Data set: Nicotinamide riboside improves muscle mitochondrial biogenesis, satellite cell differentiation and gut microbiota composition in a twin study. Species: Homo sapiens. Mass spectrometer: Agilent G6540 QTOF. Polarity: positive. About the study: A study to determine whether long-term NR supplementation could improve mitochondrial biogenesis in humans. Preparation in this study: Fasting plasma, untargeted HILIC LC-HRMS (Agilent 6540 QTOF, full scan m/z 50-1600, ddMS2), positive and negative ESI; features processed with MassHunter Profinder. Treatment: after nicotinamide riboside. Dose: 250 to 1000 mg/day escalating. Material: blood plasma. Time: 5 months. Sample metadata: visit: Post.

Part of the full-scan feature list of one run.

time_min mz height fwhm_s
7.95 350.933 8.1e2 3
7.95 284.914 8.0e2 3
7.95 262.887 6.7e2 6
7.95 502.832 5.1e2 3
7.95 486.859 5.0e2 4
7.95 425.365 4.6e2 16
7.95 205.084 4.2e2 5
7.95 59.060 4.1e2 8
7.95 571.460 3.8e2 18
7.95 150.112 3.8e2 6
7.95 371.865 3.7e2 4
7.96 292.114 1.6e3 4
7.96 105.954 1.4e3 13
7.96 122.054 1.3e3 12
7.96 387.838 8.1e2 3
7.96 235.093 6.5e2 2
7.96 385.350 3.8e2 3
7.97 142.939 1.5e3 7
7.97 244.192 1.1e3 9
7.97 308.915 8.1e2 7
7.97 377.324 4.2e2 3
7.98 168.123 7.2e2 15
7.98 152.120 6.1e2 12
7.98 112.039 4.4e2 7
7.98 182.138 4.2e2 8
7.99 152.117 6.8e2 18
7.99 124.039 5.0e2 6
7.99 312.362 4.8e2 24
7.99 229.202 4.0e2 6
8.00 384.403 5.0e2 7
8.00 272.231 4.9e2 9
8.00 266.223 4.3e2 15
8.02 145.076 6.7e2 10
8.02 308.292 5.2e2 16
8.02 347.019 5.1e2 4
8.02 316.321 5.0e2 30
8.04 350.328 6.5e2 9
8.05 165.112 4.9e2 9
8.07 279.158 4.7e2 9
8.07 419.312 4.0e2 4
